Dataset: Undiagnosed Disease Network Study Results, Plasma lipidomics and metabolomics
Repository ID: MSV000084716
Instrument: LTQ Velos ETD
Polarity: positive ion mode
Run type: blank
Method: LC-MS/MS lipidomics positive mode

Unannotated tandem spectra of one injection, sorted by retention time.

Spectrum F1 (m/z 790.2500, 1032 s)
Major: 223.064 237.080 281.052 285.010 299.062 341.019 355.071 359.029 371.102 429.089

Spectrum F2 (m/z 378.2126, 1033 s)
Major: 99.070 111.145 113.141 115.091 123.123 157.154 318.171 343.130 360.341 361.253

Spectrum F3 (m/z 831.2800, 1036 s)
Major: 599.408 629.363 643.297 645.407 701.490 757.369 771.578 787.163 812.649 813.680

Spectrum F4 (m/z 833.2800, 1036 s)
Major: 611.147 615.346 703.386 744.937 759.414 775.390 797.195 814.375 815.678 816.627

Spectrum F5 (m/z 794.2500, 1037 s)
Major: 505.157 506.174 507.136 745.104 759.292 | Minor: 357.072 431.112 447.174 523.177 743.520

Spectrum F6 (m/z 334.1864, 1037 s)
Major: 99.062 101.110 115.088 123.125 157.134 171.132 274.034 299.208 316.198 317.174

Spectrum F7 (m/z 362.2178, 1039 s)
Major: 97.115 99.103 113.025 344.326 345.158 362.221 | Minor: 123.123 157.203 302.215 327.272

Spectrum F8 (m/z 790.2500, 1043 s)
Major: 237.080 281.052 285.010 299.062 341.019 355.071 359.029 371.100 415.037 429.090

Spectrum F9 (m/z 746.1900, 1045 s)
Major: 223.064 281.051 285.010 299.063 341.018 355.071 | Minor: 225.043 359.028 400.986 429.089

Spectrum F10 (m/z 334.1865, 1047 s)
Major: 97.118 101.079 113.141 157.100 169.104 171.135 215.076 274.240 316.207 317.154

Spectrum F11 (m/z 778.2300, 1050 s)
Major: 355.052 371.082 429.029 445.094 519.186 648.445 717.687 743.249 759.480 760.504

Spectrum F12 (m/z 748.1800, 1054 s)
Major: 355.072 356.112 357.071 371.099 372.127 373.102 431.142 729.496 730.549 731.557

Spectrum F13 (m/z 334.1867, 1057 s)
Major: 97.115 101.055 113.137 157.147 167.076 171.117 215.230 299.227 316.213 317.185

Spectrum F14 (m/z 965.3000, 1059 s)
Major: 475.490 587.526 733.646 776.904 835.648 905.563 919.580 923.105 929.478 947.845

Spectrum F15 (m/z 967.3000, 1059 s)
Major: 508.431 609.405 679.973 723.451 735.649 883.533 892.957 949.036 949.830 950.925

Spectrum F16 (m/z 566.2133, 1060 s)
Major: 237.075 548.434 549.301 | Minor: 429.052 436.307 445.213 505.442 517.247 531.334 547.314

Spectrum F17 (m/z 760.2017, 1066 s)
Major: 223.064 225.043 266.999 281.052 285.010 299.062 341.019 355.071 359.029 429.089

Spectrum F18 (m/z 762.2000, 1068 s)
Major: 223.064 225.059 281.052 283.049 299.062 355.071 356.072 357.069 429.090 431.088

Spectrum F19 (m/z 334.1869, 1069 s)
Major: 101.088 111.101 149.078 157.063 169.174 171.126 215.189 299.057 316.174 317.241

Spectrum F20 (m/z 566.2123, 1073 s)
Major: 237.062 311.087 | Minor: 221.078 371.073 385.062 445.149 459.108 547.418 548.396 549.265

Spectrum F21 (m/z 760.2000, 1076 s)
Major: 223.064 281.051 285.010 299.062 341.018 355.071 359.029 371.102 429.089 | Minor: 184.074

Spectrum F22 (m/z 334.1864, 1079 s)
Major: 97.113 101.126 113.135 156.989 167.167 169.164 171.148 274.236 316.260 317.245

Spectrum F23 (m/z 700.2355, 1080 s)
Major: 223.064 267.000 281.051 285.010 299.062 355.071 | Minor: 149.045 225.043 341.018 371.102

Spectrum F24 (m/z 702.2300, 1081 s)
Major: 149.045 223.064 281.052 283.049 285.010 287.008 299.061 355.071 356.071 357.068

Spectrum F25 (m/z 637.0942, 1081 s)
Major: 147.066 149.045 221.085 281.052 299.063 344.977 415.037 460.952 475.004 581.243

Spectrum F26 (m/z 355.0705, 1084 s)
Major: 255.160 267.033 285.023 337.252 | Minor: 269.059 281.198 295.177 299.093 309.247 338.939

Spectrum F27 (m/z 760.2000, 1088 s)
Major: 223.064 281.052 285.010 299.062 355.071 371.102 429.089 | Minor: 297.083 341.019 359.029

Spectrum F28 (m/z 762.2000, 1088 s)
Major: 223.064 225.059 281.052 282.052 283.049 299.062 355.071 356.072 357.069 431.089

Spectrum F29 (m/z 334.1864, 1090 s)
Major: 97.131 109.125 113.055 115.137 169.188 171.156 215.172 299.253 316.277 317.182

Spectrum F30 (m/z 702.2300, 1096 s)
Major: 223.064 281.051 283.049 285.010 299.062 341.018 343.016 355.070 356.071 357.068

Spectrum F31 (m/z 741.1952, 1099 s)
Major: 611.424 723.572 725.086 | Minor: 309.243 381.261 467.456 637.080 681.427 683.464 722.774

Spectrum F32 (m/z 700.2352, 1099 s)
Major: 223.064 267.000 281.051 285.010 299.062 341.019 355.071 359.029 | Minor: 225.043 429.089

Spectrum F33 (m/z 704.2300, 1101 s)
Major: 184.074 343.016 355.072 356.072 357.069 358.069 359.067 | Minor: 223.065 283.050 287.006

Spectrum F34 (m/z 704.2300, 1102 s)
Major: 184.140 357.060 372.158 373.141 374.105 375.085 447.144 448.100 449.174 686.593

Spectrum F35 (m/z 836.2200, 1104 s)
Major: 655.141 706.218 713.312 727.343 728.413 729.169 776.692 800.999 818.482 819.320

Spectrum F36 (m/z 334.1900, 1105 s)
Major: 97.068 101.091 115.115 149.174 157.176 169.120 171.184 299.198 316.233 317.200

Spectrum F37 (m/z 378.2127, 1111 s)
Major: 97.133 99.086 141.135 157.110 360.265 361.257 378.209 | Minor: 101.086 115.150 318.260

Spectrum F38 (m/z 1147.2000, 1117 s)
Major: 858.546 945.816 956.537 997.061 1046.119 1069.890 1097.125 1103.759 1105.308 1129.329

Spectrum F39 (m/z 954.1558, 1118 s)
Major: 147.066 149.045 221.085 400.986 460.952 534.970 594.938 654.905 728.924 742.975

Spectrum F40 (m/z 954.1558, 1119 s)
Major: 831.116 847.218 905.131 919.176 921.273 936.993 | Minor: 817.100 849.012 920.596 938.058

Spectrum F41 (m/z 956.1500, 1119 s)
Major: 149.045 221.085 460.951 536.968 594.933 596.936 656.899 729.921 730.922 744.976

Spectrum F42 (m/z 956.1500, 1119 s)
Major: 833.153 849.183 907.185 921.218 923.102 939.026 | Minor: 819.202 848.478 906.182 937.741

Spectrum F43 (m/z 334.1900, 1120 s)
Major: 99.069 101.089 113.139 149.095 167.126 169.079 215.169 299.234 316.268 317.197

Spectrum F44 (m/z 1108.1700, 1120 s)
Major: 969.192 985.107 1000.310 1001.189 1057.328 1071.743 1072.682 1073.302 1091.187 | Minor: 1056.315

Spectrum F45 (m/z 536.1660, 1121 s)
Major: 147.066 149.045 221.085 281.052 299.063 326.967 341.019 344.978 359.030 415.038

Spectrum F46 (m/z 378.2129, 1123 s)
Major: 99.115 100.973 111.090 115.094 141.133 157.095 248.199 343.241 360.190 361.264

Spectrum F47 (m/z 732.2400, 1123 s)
Major: 237.080 238.080 239.076 | Minor: 163.061 207.070 223.064 311.099 312.100 313.096 357.070

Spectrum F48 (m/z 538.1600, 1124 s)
Major: 147.066 149.045 151.042 281.051 282.052 283.049 299.062 300.063 301.059 417.035

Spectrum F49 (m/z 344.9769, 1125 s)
Major: 123.121 163.130 179.181 225.173 271.243 285.151 287.132 303.361 327.248 328.186

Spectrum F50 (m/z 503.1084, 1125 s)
Major: 147.066 149.045 221.085 281.052 299.062 326.967 341.019 344.977 359.029 415.038

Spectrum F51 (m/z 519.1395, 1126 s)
Major: 147.066 149.045 221.085 281.051 299.062 326.966 341.018 344.977 415.036 | Minor: 359.032

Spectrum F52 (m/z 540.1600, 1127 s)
Major: 149.045 151.042 281.051 283.049 284.049 285.046 301.059 303.056 417.035 419.033

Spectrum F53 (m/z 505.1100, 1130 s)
Major: 147.066 149.045 151.042 281.051 283.049 299.063 301.059 328.964 346.974 417.036

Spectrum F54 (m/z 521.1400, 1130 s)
Major: 281.186 283.062 504.526 505.162 | Minor: 282.080 299.035 300.113 301.137 502.690 503.488

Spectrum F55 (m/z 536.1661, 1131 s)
Major: 147.066 149.045 221.085 281.052 299.062 326.966 341.019 344.977 359.029 415.037

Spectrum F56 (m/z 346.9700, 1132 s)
Major: 110.139 118.154 137.111 177.189 273.111 283.329 289.256 311.171 329.163 330.152

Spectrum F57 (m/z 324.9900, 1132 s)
Major: 324.987 | Minor: 309.964

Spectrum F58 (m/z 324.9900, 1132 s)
Major: 123.166 265.125 267.156 279.328 289.251 306.332 307.225 | Minor: 209.067 237.218 283.188

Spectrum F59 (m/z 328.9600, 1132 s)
Major: 328.964 | Minor: 98.984 175.979 251.155 312.937 313.933

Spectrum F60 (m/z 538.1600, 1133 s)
Major: 147.066 149.045 281.051 282.052 283.049 299.062 300.063 301.059 346.974 417.035

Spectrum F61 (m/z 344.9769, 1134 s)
Major: 123.024 147.066 157.177 213.085 229.187 255.210 263.163 304.033 327.262 328.082

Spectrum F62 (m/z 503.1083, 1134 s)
Major: 147.066 149.045 221.085 281.052 299.062 326.967 341.019 344.977 359.029 415.037

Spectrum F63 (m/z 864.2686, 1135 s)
Major: 223.064 237.080 281.052 285.010 299.063 341.020 355.071 359.029 | Minor: 149.046 782.608

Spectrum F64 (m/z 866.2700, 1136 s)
Major: 355.071 356.066 357.041 579.214 816.385 817.199 831.250 | Minor: 371.106 447.086 505.088

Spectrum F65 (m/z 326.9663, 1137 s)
Major: 326.965 | Minor: 98.984 105.054 252.110 311.942

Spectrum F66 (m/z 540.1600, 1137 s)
Major: 149.045 151.042 281.052 283.049 284.050 285.047 301.059 303.059 417.035 419.034

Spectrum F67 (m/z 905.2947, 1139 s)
Major: 489.294 683.104 775.472 817.142 845.400 847.511 860.904 869.290 886.939 887.732

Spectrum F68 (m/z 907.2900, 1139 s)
Major: 685.894 721.517 775.477 777.527 819.329 847.572 849.562 888.792 889.844 890.626

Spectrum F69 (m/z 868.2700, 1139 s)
Major: 188.195 206.065 283.049 357.064 385.358 385.868 482.124 559.251 704.437 846.084

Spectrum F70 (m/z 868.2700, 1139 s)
Major: 355.160 357.104 358.155 818.050 819.221 833.397 | Minor: 356.149 359.129 431.157 447.234

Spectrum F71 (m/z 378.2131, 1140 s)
Major: 99.102 111.101 113.080 115.055 141.149 157.038 248.189 343.271 360.177 361.207

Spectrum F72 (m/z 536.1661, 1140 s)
Major: 147.066 149.045 221.085 281.051 299.062 326.966 341.018 344.977 359.029 415.037

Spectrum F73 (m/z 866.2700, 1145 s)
Major: 355.100 356.171 357.067 579.187 817.164 831.337 | Minor: 371.161 447.205 503.205 505.164

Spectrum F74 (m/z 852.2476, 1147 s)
Major: 281.016 297.024 341.034 355.045 371.069 429.104 445.037 503.217 519.208 834.326

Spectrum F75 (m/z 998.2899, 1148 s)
Major: 280.997 355.136 371.189 429.142 445.115 503.137 962.424 963.421 | Minor: 519.260 725.316

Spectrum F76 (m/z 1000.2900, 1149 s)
Major: 355.239 357.128 371.165 429.184 431.236 503.194 504.230 505.206 964.811 965.466

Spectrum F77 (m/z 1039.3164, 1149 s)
Major: 335.411 599.381 608.360 806.535 840.089 962.811 980.855 987.515 1004.286 1022.646

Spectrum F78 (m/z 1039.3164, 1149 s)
Major: 321.271 595.130 647.555 677.395 731.415 739.367 753.536 809.714 979.704 1021.634

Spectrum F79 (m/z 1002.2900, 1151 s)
Major: 429.220 431.148 505.324 506.209 966.424 967.387 | Minor: 373.146 433.167 503.208 984.478

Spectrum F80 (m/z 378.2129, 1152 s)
Major: 97.134 99.060 101.066 115.090 123.151 141.111 157.093 248.144 360.235 361.120

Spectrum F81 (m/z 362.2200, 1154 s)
Major: 97.046 99.057 101.084 157.037 344.230 345.177 | Minor: 113.041 115.091 125.104 302.259

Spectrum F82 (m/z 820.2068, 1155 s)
Major: 223.064 225.044 281.052 285.011 299.063 341.017 355.070 359.027 | Minor: 267.000 673.472

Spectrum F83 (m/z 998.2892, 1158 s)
Major: 280.993 340.887 354.951 371.083 429.119 503.237 725.021 962.620 963.275 980.876

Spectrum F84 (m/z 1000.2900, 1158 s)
Major: 355.017 373.105 429.306 430.146 503.265 504.285 505.204 678.888 964.430 965.328

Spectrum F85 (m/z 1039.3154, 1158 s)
Major: 738.479 742.906 768.031 818.111 854.397 952.179 1006.014 1022.080 1023.226 1024.051

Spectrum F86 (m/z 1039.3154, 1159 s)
Major: 851.289 877.118 909.593 951.243 979.467 980.588 1003.011 1021.185 1021.929 1022.863

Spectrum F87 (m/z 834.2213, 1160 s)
Major: 223.064 225.043 266.999 281.051 285.010 299.062 341.018 355.071 359.029 429.089

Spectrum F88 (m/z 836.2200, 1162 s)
Major: 223.064 225.045 281.052 285.010 299.062 341.019 355.071 356.071 357.069 359.029

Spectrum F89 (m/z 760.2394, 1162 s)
Major: 184.074 355.072 | Minor: 133.086 149.046 185.078 281.052 285.011 299.061 341.017 359.029

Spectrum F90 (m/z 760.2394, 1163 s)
Major: 281.045 355.042 371.092 429.133 445.127 503.133 519.117 743.620 | Minor: 299.085 742.657

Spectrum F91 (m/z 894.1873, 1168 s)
Major: 147.066 149.045 221.085 281.052 299.063 400.986 460.951 534.971 594.938 668.957

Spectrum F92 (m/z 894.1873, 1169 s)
Major: 845.176 859.241 861.276 877.135 | Minor: 683.123 757.252 771.307 858.084 860.647 878.459

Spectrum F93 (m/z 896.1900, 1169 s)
Major: 847.111 861.140 863.098 879.114 | Minor: 759.215 773.186 859.446 877.444 879.914 881.032

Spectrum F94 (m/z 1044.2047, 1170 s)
Major: 993.126 1008.433 1009.200 | Minor: 905.207 979.192 991.674 1007.357 1010.013 1011.038 1027.138

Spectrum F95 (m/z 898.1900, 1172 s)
Major: 849.201 863.139 865.119 880.555 881.250 | Minor: 761.231 790.815 848.506 861.497 863.949

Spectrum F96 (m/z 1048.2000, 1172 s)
Major: 997.156 1013.123 | Minor: 745.542 909.119 995.601 1011.708 1014.154 1014.963 1030.259 1031.529

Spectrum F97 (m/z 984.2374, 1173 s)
Major: 489.132 503.198 668.593 711.236 854.622 880.635 911.578 924.736 949.213 966.860

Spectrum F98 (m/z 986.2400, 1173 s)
Major: 497.465 537.391 638.455 639.412 776.633 840.981 925.707 954.625 968.636 969.752

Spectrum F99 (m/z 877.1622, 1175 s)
Major: 577.628 603.667 757.192 771.143 787.131 789.112 845.220 858.436 859.401 861.268

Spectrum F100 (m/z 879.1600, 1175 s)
Major: 773.175 787.428 788.281 789.149 791.067 847.390 860.691 861.420 | Minor: 790.155 862.450

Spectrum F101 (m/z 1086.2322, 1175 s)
Major: 575.219 785.549 898.397 957.724 960.213 1002.230 1013.773 1051.290 1068.982 1069.893

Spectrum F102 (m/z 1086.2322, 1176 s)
Major: 870.216 886.286 914.968 1001.648 1012.717 1026.247 1027.019 1050.613 1068.020 1068.956

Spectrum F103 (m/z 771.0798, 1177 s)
Major: 147.066 149.045 221.085 281.051 299.062 460.952 594.938 608.989 | Minor: 225.044 400.985

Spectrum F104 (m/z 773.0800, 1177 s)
Major: 147.066 149.045 221.085 460.951 461.952 462.949 594.938 595.938 596.936 610.989

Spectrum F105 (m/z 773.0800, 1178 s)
Major: 551.088 611.135 684.162 685.101 | Minor: 221.094 477.053 549.066 550.088 610.146 683.171

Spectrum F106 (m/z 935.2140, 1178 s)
Major: 761.454 773.131 804.634 805.706 847.059 874.870 875.715 877.405 916.916 917.900

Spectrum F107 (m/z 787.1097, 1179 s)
Major: 184.092 657.364 683.203 727.425 768.645 769.727 771.091 | Minor: 527.440 541.364 728.918

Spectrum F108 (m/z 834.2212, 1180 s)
Major: 223.064 225.043 267.000 281.052 285.010 299.062 341.019 355.071 359.029 | Minor: 429.090

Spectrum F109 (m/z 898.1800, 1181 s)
Major: 791.256 881.024 | Minor: 775.246 789.321 790.377 849.037 863.221 865.003 879.570 881.934

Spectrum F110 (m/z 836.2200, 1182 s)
Major: 223.064 225.044 281.052 283.049 285.010 299.062 341.018 355.071 356.071 357.069

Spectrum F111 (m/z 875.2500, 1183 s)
Major: 575.569 577.621 601.521 745.621 814.923 815.650 817.287 856.694 857.745 858.979

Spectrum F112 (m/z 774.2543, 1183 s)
Major: 149.045 266.999 281.052 285.010 341.018 342.018 355.071 356.071 359.029 360.030

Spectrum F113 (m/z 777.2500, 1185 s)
Major: 281.051 285.010 287.007 342.019 343.017 355.071 356.071 357.069 358.068 361.027

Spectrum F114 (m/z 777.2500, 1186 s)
Major: 356.077 357.096 371.160 372.153 373.106 374.186 445.149 446.177 447.145 448.146

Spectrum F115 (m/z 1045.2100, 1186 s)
Major: 994.128 1010.131 | Minor: 915.647 922.148 938.305 957.595 971.251 1008.989 1027.149 1028.147

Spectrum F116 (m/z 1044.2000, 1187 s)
Major: 993.152 1009.145 | Minor: 905.213 921.233 937.108 955.991 1007.505 1009.861 1026.138 1027.095

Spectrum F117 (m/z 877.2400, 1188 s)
Major: 577.553 603.553 747.715 773.231 789.060 816.736 817.683 819.089 859.672 860.664

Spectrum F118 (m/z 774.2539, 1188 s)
Major: 223.064 267.000 281.052 285.010 299.062 341.019 355.071 359.029 | Minor: 225.043 429.089
